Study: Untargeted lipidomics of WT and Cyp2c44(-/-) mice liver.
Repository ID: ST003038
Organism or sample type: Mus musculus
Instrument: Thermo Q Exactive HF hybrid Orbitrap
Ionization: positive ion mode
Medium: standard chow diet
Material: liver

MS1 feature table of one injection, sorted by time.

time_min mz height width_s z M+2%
0.06 247.1688 2.1e6 35 - -
0.08 221.1395 4.5e6 28 - -
0.17 207.1376 1.0e7 35 - -
0.17 209.1533 1.0e7 35 - -
0.17 225.1483 9.4e6 35 - -
0.17 231.1741 6.5e6 34 1 -
0.17 205.1584 6.2e6 35 - -
0.17 213.1634 3.9e6 34 - -
0.17 263.1639 3.2e6 35 1 -
0.17 242.1748 2.9e6 34 - -
0.17 223.1690 2.9e6 35 - -
0.17 276.2320 2.5e6 34 - -
0.17 236.2007 2.5e6 34 - -
0.17 265.1795 2.2e6 35 - -
0.17 238.2163 2.0e6 32 - -
0.17 231.1161 1.9e6 34 - -
0.17 240.1592 1.4e6 35 - -
0.17 255.1590 1.1e6 60 - -
0.18 216.0852 2.3e6 34 - -
0.23 223.1326 7.4e6 35 - -
0.23 235.1690 5.4e6 35 - -
0.23 221.1533 5.1e6 35 - -
0.23 205.1220 4.0e6 35 - -
0.23 275.2003 2.6e6 35 - -
0.23 237.1483 2.4e6 35 - -
0.23 233.1534 2.2e6 35 - -
0.23 251.1639 2.2e6 35 - -
0.23 221.1170 2.2e6 35 - -
0.23 227.1275 2.0e6 35 - -
0.23 245.1533 1.8e6 34 - -
0.23 260.2087 1.2e6 34 - -
0.30 267.1588 1.6e6 35 - -
0.30 241.1431 1.6e6 35 1 -
0.33 324.2893 2.7e6 34 1 -
0.40 266.2556 1.6e6 30 - -
0.42 325.3097 1.6e6 32 1 -
0.43 247.2418 1.2e6 32 - -
0.46 225.1846 2.1e6 35 - -
0.46 267.1951 1.2e6 33 - -
0.47 219.1741 8.9e6 35 - -
0.47 211.1325 6.8e6 35 - -
0.47 221.1898 6.7e6 32 - -
0.47 272.2582 4.1e6 33 1 -
0.47 241.1947 3.7e6 34 - -
0.47 209.1169 3.1e6 35 - -
0.47 211.1689 2.8e6 35 - -
0.47 317.3047 2.6e6 25 1 -
0.47 227.2003 2.0e6 35 - -
0.47 312.2527 1.7e6 28 1 -
0.47 239.1639 1.7e6 35 - -
0.47 239.1277 1.6e6 35 - -
0.47 241.2158 1.6e6 35 - -
0.47 246.1697 1.5e6 35 - -
0.47 239.2003 1.4e6 35 - -
0.47 253.1432 1.3e6 35 - -
0.47 235.1326 1.3e6 35 - -
0.49 279.2316 8.4e6 35 1 -
0.49 237.1847 3.5e6 35 - -
0.49 269.2109 3.0e6 33 1 -
0.49 253.2159 2.8e6 35 - -
0.49 271.2264 2.7e6 35 1 -
0.49 310.2372 1.4e6 21 - -
0.49 231.2105 1.2e6 34 - -
0.50 239.2367 1.0e7 28 1 -
0.50 285.2783 4.7e6 29 - -
0.50 237.2210 4.1e6 32 - -
0.50 299.2933 2.6e6 32 - -
0.50 271.2628 2.3e6 32 - -
0.50 274.2737 2.3e6 28 1 -
0.50 343.3202 1.6e6 29 1 -
0.50 311.2213 1.4e6 33 - -
0.50 285.2057 1.3e6 33 - -
0.50 229.2160 1.3e6 27 - -
0.53 203.1791 1.1e7 32 - -
0.53 201.1633 1.0e7 34 - -
0.53 265.2523 8.4e6 31 - -
0.53 259.2053 5.5e6 35 - -
0.53 245.2261 2.4e6 34 - -
0.53 269.2471 2.0e6 35 - -
0.53 267.2679 1.9e6 28 1 -
0.53 256.2632 1.7e6 35 - -
0.53 249.1482 1.7e6 35 - -
0.53 253.1796 1.2e6 35 - -
0.53 219.2105 1.1e6 32 - -
0.54 217.1584 2.0e6 35 - -
0.59 318.1914 3.2e6 41 - -
0.59 304.1758 1.7e6 41 - -
0.59 288.1808 1.7e6 41 - -
0.59 274.1651 1.4e6 42 - -
0.59 262.1652 1.3e6 42 - -
0.59 260.1495 1.2e6 42 - -
0.75 203.2233 2.2e6 43 - -
0.91 202.2164 1.8e6 41 - -
1.25 243.1831 2.2e6 3 2 -
1.25 292.2020 2.0e6 8 - -
1.29 204.1706 6.7e6 13 1 -
1.30 225.2075 2.0e6 14 - -
1.32 378.9000 1.1e7 8 1 7
1.32 446.8871 1.1e7 8 1 7
1.32 770.8523 9.7e6 7 1 5
1.32 514.8743 7.7e6 8 1 8
1.32 838.8400 7.4e6 7 1 5
1.32 582.8624 5.6e6 8 1 8
1.32 906.8274 5.1e6 7 1 -
1.32 650.8508 4.3e6 8 1 10
1.32 420.8845 4.0e6 8 - -
1.32 974.8139 3.8e6 6 1 -
1.32 718.8385 3.7e6 8 1 9
1.32 352.8974 3.3e6 8 - -
1.32 488.8717 2.9e6 8 - -
1.32 786.8262 2.7e6 8 1 -
1.32 1042.8013 2.6e6 6 1 -
1.32 556.8599 2.5e6 8 - -
1.32 624.8479 2.2e6 8 - -
1.32 922.8018 1.7e6 7 1 -
1.32 1110.7877 1.6e6 6 - -
1.32 990.7880 1.5e6 6 - -
1.32 736.8580 1.3e6 6 - -
1.32 760.8234 1.3e6 8 - -
1.32 668.8708 1.2e6 5 - -
1.32 1058.7753 1.1e6 6 - -
1.32 422.8813 1.1e6 8 - -
1.32 804.8458 1.1e6 5 - -
1.34 310.9127 7.6e6 8 1 7
1.34 216.9227 5.0e6 8 - -
1.34 854.8138 2.4e6 6 1 -
1.34 202.1798 2.0e6 9 - -
1.34 218.9198 1.7e6 8 - -
1.34 229.1546 1.7e6 9 - -
1.34 692.8357 1.7e6 8 - -
1.34 284.9100 1.5e6 8 - -
1.34 354.8942 1.2e6 8 - -
1.34 476.3059 1.1e6 13 - -
1.36 216.1708 3.9e6 13 1 -
1.36 291.0700 2.0e6 9 - -
1.36 312.0406 1.6e6 7 - -
1.36 316.9846 1.5e6 7 - -
1.36 214.1412 1.4e6 8 - -
1.36 399.1412 1.4e6 28 1 -
1.36 437.2351 1.3e6 8 - -
1.36 349.1835 1.3e6 18 - -
1.38 210.0500 1.8e6 8 - -
1.38 305.1574 1.5e6 18 - -
1.38 393.2095 1.4e6 18 - -
1.38 432.2798 1.1e6 12 - -
1.38 388.2539 1.1e6 12 - -
1.40 217.1047 2.3e6 9 - -
1.40 200.1755 1.4e6 12 - -
1.40 261.1313 1.3e6 12 - -
1.42 229.2023 4.1e6 12 1 -
1.45 295.1153 5.4e6 10 - -
1.45 311.0893 4.5e6 7 - -
1.45 281.0787 4.1e6 7 - -
1.45 299.0893 3.0e6 6 - -
1.47 357.1309 5.2e6 7 1 -
1.47 309.1309 4.4e6 10 - -
1.47 265.1047 4.3e6 6 - -
1.47 277.1047 4.0e6 6 - -
1.47 353.1569 3.6e6 14 - -
1.47 283.1154 3.4e6 7 - -
1.47 325.1049 3.1e6 9 - -
1.47 293.0785 3.0e6 5 - -
1.47 321.1309 2.9e6 11 - -
1.47 355.1154 2.7e6 10 - -
1.47 327.1205 2.4e6 9 - -
1.47 253.1049 2.2e6 8 - -
1.47 273.2284 2.0e6 17 - -
1.47 337.1050 1.9e6 10 - -
1.47 369.1310 1.9e6 14 - -
1.47 371.1466 1.8e6 7 - -
1.47 325.1259 1.7e6 9 - -
1.47 329.1361 1.7e6 10 - -
1.47 313.1048 1.6e6 5 - -
1.47 277.1637 1.4e6 7 - -
1.47 383.1465 1.4e6 27 - -
1.47 281.0994 1.3e6 6 - -
1.47 269.0787 1.3e6 5 - -
1.48 341.1572 7.2e6 8 1 -
1.48 279.1203 6.5e6 7 1 -
1.48 295.0943 5.7e6 6 - -
1.48 267.1207 4.6e6 9 - -
1.48 339.1413 4.4e6 9 - -
1.48 337.1256 3.1e6 7 - -
1.48 293.1360 2.8e6 10 - -
1.48 353.0997 2.8e6 7 - -
1.48 297.1322 2.7e6 12 - -
1.48 365.1570 2.6e6 18 - -
1.48 291.1202 2.6e6 6 - -
1.48 395.1675 2.5e6 10 - -
1.48 353.1359 2.5e6 9 - -
1.48 367.1728 2.4e6 19 - -
1.48 327.1420 2.4e6 12 - -
1.48 283.0943 2.2e6 7 - -
1.48 309.1099 2.1e6 7 - -
1.48 367.1153 1.8e6 9 - -
1.48 369.1521 1.7e6 9 - -
1.48 307.0943 1.6e6 5 - -
1.48 411.1412 1.6e6 12 - -
1.48 220.1180 1.5e6 8 - -
1.48 541.2611 1.4e6 13 - -
